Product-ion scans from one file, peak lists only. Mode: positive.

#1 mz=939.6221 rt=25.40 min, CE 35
[683.3820: 1; 939.6220: 100]

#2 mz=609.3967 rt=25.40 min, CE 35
[243.1195: 3; 271.1510: 2; 331.1720: 5; 347.1669: 2; 355.0692: 12; 375.1985: 2; 469.2402: 10; 509.2715: 12; 551.3549: 2; 609.3976: 100]

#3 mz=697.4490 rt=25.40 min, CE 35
[287.1456: 1; 331.1719: 2; 419.2241: 3; 551.5027: 1; 557.2924: 3; 573.4115: 1; 573.4854: 10; 574.4877: 1; 597.3239: 7; 697.4504: 100]

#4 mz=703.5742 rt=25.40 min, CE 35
[227.1984: 15; 364.2596: 17; 503.3043: 60; 504.3085: 33; 562.5270: 13; 643.3844: 56; 644.3868: 100; 661.4506: 9; 685.5690: 22; 686.4732: 12]

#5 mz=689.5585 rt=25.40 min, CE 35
[367.2246: 16; 503.3053: 32; 566.4923: 21; 578.3808: 23; 579.4374: 44; 634.4424: 19; 646.4056: 20; 671.5501: 100; 672.4212: 61; 672.5538: 20]

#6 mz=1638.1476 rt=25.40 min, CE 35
[623.5014: 17; 671.5013: 27; 784.5851: 23; 795.4934: 23; 806.5678: 98; 807.5707: 17; 832.5852: 41; 854.5670: 100; 855.5723: 21; 1493.0419: 25]

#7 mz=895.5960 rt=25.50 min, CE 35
[639.3556: 2; 895.5960: 100]

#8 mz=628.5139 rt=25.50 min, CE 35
[291.2302: 3; 341.3036: 25; 342.3070: 8; 359.2050: 21; 415.2525: 14; 485.3462: 100; 486.3495: 12; 569.3214: 2; 611.4870: 30; 612.4905: 5]

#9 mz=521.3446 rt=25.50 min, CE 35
[171.0620: 7; 184.0725: 12; 243.1195: 13; 381.1879: 50; 421.2192: 21; 477.2820: 7; 502.4979: 15; 503.4086: 9; 504.3452: 10; 521.3446: 100]

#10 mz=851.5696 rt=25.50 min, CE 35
[595.3291: 2; 783.5678: 1; 851.5693: 100]

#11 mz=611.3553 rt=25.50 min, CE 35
[307.2981: 10; 355.0686: 31; 356.0690: 35; 357.0660: 14; 359.2050: 13; 419.2754: 7; 470.2430: 8; 485.3463: 100; 499.2421: 40; 510.2747: 10]

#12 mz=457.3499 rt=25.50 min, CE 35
[285.2209: 1; 315.1799: 1; 359.2570: 1; 439.2230: 1; 439.3567: 2; 441.3211: 10; 457.3502: 100]

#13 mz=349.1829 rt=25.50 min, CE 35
[171.1196: 31; 218.1565: 16; 305.1568: 25; 313.2162: 12; 330.2501: 9; 331.1533: 36; 331.2255: 20; 331.2625: 24; 331.2993: 15; 349.1829: 100]

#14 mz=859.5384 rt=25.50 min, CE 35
[507.2754: 1; 595.3283: 1; 675.5302: 4; 676.5339: 2; 773.4280: 5; 787.4441: 1; 799.5223: 7; 800.5255: 6; 801.4649: 1; 859.5379: 100]

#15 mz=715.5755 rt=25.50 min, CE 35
[283.2631: 39; 284.2662: 16; 378.2769: 15; 574.4192: 11; 575.5031: 80; 592.5057: 17; 656.3983: 19; 697.5075: 15; 697.5656: 100; 698.5693: 20]

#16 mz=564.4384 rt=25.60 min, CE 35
[184.0732: 20; 199.0940: 7; 283.2629: 100; 287.1462: 12; 425.2141: 32; 465.2454: 25; 507.3287: 7; 521.3077: 6; 546.4256: 12; 547.4335: 7]

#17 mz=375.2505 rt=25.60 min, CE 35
[127.0363: 5; 199.0938: 6; 249.1096: 100; 250.1132: 6; 287.1461: 5; 331.1724: 42; 332.1761: 5; 335.1672: 7; 357.2785: 13; 359.2061: 5]

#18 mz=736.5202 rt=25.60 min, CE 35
[261.2208: 6; 305.2470: 21; 309.1900: 5; 349.2731: 12; 579.3368: 13; 613.5166: 4; 631.4423: 5; 675.4681: 6; 719.4941: 100; 720.4983: 21]

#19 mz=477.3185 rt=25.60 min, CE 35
[199.0939: 22; 215.0887: 11; 337.1619: 100; 377.1934: 20; 419.2252: 11; 419.2550: 97; 441.3721: 12; 459.2793: 11; 459.3824: 25; 477.3197: 60]

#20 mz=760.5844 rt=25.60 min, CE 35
[284.2644: 11; 491.2842: 15; 496.3383: 25; 504.3431: 12; 547.3302: 19; 617.4247: 100; 618.4268: 17; 635.5367: 14; 637.5126: 19; 743.5657: 39]

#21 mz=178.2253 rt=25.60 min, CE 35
[95.0854: 3; 121.1011: 5; 136.0750: 5; 137.0822: 100; 137.9641: 29; 138.0662: 5; 150.0911: 4; 155.9746: 50; 161.0821: 4; 161.1323: 11]

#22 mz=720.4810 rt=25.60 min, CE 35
[397.2747: 12; 524.3716: 3; 575.5037: 6; 579.5325: 3; 595.3820: 3; 596.5380: 92; 597.4862: 100; 597.5410: 19; 661.3857: 14; 662.3900: 3]

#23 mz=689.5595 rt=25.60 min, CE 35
[349.2137: 22; 365.2088: 16; 367.2242: 41; 566.4909: 97; 579.4386: 100; 580.4414: 21; 630.3460: 35; 633.4855: 20; 671.4987: 26; 671.5507: 39]

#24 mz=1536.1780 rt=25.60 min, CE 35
[768.5905: 100; 769.5938: 19; 782.6068: 11; 783.6119: 3; 784.5851: 23; 785.5882: 9; 951.6562: 5]

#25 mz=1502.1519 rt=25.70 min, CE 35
[718.5761: 38; 734.5699: 61; 735.5732: 12; 742.5756: 27; 760.5846: 28; 768.5906: 100; 769.5942: 22; 784.5852: 60; 785.5883: 33; 786.5941: 15]

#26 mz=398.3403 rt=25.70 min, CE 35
[184.0733: 100; 264.2685: 46; 265.2719: 8; 271.1540: 6; 349.2857: 4; 356.2933: 5; 363.3016: 6; 370.3090: 5; 381.3154: 5; 389.2826: 4]

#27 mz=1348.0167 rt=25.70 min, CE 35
[564.4387: 99; 565.4422: 31; 578.4540: 7; 784.5851: 100; 785.5886: 56; 786.5933: 5; 798.6002: 9; 806.5668: 7; 887.6850: 17; 888.6884: 15]

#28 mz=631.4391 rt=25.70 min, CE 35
[264.2674: 1; 375.1983: 4; 487.3529: 1; 612.6074: 1; 613.6107: 1; 631.4391: 100]

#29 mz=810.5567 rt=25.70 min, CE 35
[247.2049: 5; 291.2310: 23; 309.1900: 5; 335.2571: 11; 353.2159: 5; 527.3699: 5; 667.3889: 8; 749.5037: 6; 793.5295: 100; 794.5330: 26]

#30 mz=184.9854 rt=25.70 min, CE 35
[86.0964: 16; 117.9797: 12; 124.9997: 5; 139.9878: 6; 140.9956: 100; 143.9589: 21; 161.9695: 39; 179.9800: 5; 182.0221: 5; 184.9855: 27]

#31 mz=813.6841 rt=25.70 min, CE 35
[502.3289: 37; 506.3598: 16; 631.5055: 13; 689.5119: 32; 753.5253: 24; 754.5322: 19; 755.4979: 100; 795.6734: 87; 796.5428: 24; 796.6710: 11]

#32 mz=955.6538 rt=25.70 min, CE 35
[955.6538: 100]

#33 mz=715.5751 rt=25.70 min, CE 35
[337.2747: 3; 378.2770: 6; 533.3810: 9; 575.5032: 100; 655.3945: 4; 656.3986: 20; 656.4602: 3; 657.3734: 48; 697.5647: 47; 698.5660: 11]

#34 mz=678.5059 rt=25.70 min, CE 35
[247.2054: 3; 291.2315: 12; 335.2575: 6; 535.3109: 7; 554.4905: 65; 555.4945: 14; 573.3992: 3; 617.4263: 5; 661.4520: 100; 662.4552: 19]

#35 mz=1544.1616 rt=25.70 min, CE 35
[734.5702: 7; 759.5719: 6; 760.5851: 86; 761.5884: 15; 774.6014: 11; 784.5850: 100; 785.5884: 23; 798.6008: 11; 810.6005: 9; 1544.1664: 10]

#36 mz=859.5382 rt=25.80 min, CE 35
[507.2761: 1; 595.3287: 1; 611.3239: 1; 675.5302: 2; 676.5341: 1; 773.4283: 6; 787.4443: 1; 799.5223: 4; 800.5258: 3; 859.5378: 100]

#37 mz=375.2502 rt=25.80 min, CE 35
[248.1015: 5; 249.1094: 100; 250.1127: 7; 317.0394: 5; 331.1723: 21; 357.2421: 5; 357.2784: 19; 357.3148: 6; 357.3510: 12; 359.2059: 5]

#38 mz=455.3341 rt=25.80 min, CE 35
[165.0901: 1; 199.0934: 1; 209.1163: 1; 305.2470: 1; 315.1796: 26; 316.1830: 2; 383.2764: 2; 437.3409: 13; 438.3443: 3; 455.3338: 100]

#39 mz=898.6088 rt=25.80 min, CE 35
[291.2311: 26; 335.2573: 13; 353.2156: 7; 490.3645: 35; 491.3687: 14; 615.4974: 9; 755.4412: 8; 830.5660: 9; 881.5821: 100; 882.5853: 39]

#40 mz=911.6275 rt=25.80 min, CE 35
[650.5201: 1; 651.5267: 2; 851.5538: 1; 852.4729: 1; 852.5558: 1; 853.4886: 1; 892.5888: 1; 911.6284: 100]

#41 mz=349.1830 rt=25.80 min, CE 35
[171.1191: 14; 218.1563: 8; 261.1319: 5; 261.2208: 8; 305.1568: 14; 328.1896: 8; 331.1539: 5; 331.2626: 9; 340.2088: 8; 349.1830: 100]

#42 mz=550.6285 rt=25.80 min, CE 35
[298.3465: 3; 495.2664: 1; 550.6288: 100]

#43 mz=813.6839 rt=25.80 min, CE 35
[478.3286: 6; 528.3436: 10; 601.5181: 4; 631.5070: 9; 736.5977: 5; 753.5884: 6; 755.4984: 95; 795.6734: 100; 796.6751: 27]

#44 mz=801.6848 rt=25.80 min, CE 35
[478.3296: 10; 504.3442: 9; 528.3435: 6; 605.3599: 5; 619.4696: 24; 742.5215: 5; 743.4603: 37; 783.6738: 67; 784.5862: 100; 784.6747: 14]

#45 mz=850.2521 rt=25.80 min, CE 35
[355.0698: 100; 371.1012: 21; 429.0886: 25; 445.1200: 22; 503.1074: 18; 666.5799: 18; 790.5054: 59; 790.5747: 30; 791.5144: 26; 832.5851: 39]

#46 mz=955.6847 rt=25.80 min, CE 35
[613.4812: 23; 659.4477: 26; 699.4425: 100; 729.4910: 78; 783.5754: 27; 799.5692: 42; 801.5852: 26; 855.5950: 27; 937.6745: 80; 955.6753: 72]

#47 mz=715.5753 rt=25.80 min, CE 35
[447.2583: 17; 503.3070: 9; 573.3998: 100; 591.3985: 12; 592.5058: 29; 656.4032: 27; 657.3745: 39; 697.5652: 88; 698.5685: 25; 699.5408: 37]

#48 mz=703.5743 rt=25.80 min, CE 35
[227.1984: 32; 364.2591: 23; 503.3049: 100; 504.3083: 54; 561.5226: 33; 562.5265: 48; 685.4680: 16; 685.5655: 78; 686.4735: 21; 686.5718: 18]

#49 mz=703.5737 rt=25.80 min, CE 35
[227.1979: 32; 463.2209: 27; 503.3045: 100; 504.3080: 55; 605.4891: 78; 606.4931: 25; 661.4515: 34; 685.4685: 17; 685.5653: 58; 686.4722: 15]

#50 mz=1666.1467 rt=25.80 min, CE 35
[784.5847: 44; 1348.9514: 30; 1433.0455: 63; 1434.0485: 38; 1462.0482: 100; 1463.0509: 58; 1478.0420: 95; 1479.0453: 60; 1566.0587: 15; 1567.0618: 14]

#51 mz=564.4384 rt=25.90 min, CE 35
[184.0731: 100; 213.1483: 27; 341.3048: 17; 375.2659: 48; 529.3662: 18; 529.4244: 14; 545.4171: 27; 546.4217: 38; 546.5257: 16; 547.4344: 52]

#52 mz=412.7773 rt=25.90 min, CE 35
[319.1942: 100; 320.1975: 19; 337.2049: 66; 338.2082: 12; 360.2208: 15; 361.2241: 3]

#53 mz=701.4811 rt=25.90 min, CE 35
[419.2252: 2; 501.3037: 1; 557.3662: 1; 613.4288: 1; 701.4818: 100]

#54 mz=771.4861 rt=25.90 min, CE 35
[331.1714: 1; 419.2241: 1; 507.2766: 2; 523.2717: 1; 551.3026: 1; 645.3454: 1; 647.4995: 2; 685.3761: 8; 699.3921: 1; 771.4859: 100]

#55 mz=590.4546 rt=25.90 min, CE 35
[184.0733: 5; 291.2317: 9; 335.2579: 4; 447.2586: 12; 529.3736: 2; 572.4418: 7; 572.5786: 3; 573.3999: 100; 573.4490: 2; 574.4030: 24]

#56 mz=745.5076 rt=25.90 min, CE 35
[463.2516: 3; 603.5338: 1; 621.4852: 1; 745.5085: 100]

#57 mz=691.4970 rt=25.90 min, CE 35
[675.4697: 1; 691.4973: 100]

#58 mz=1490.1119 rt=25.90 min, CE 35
[706.5383: 75; 707.5415: 16; 742.5751: 9; 743.5780: 12; 746.5687: 11; 747.5721: 11; 783.5707: 11; 784.5844: 100; 785.5880: 21; 798.6005: 11]

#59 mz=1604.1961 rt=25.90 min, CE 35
[794.6064: 100; 795.6097: 19; 808.6275: 8; 810.6006: 69; 811.6037: 14; 820.6240: 4; 824.6161: 11; 832.5823: 3; 993.6679: 6; 1604.2021: 7]

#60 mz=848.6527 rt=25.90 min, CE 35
[526.3284: 2; 665.5022: 14; 666.5050: 3; 788.5991: 7; 789.4891: 100; 789.5820: 4; 790.4920: 28; 790.6010: 2]
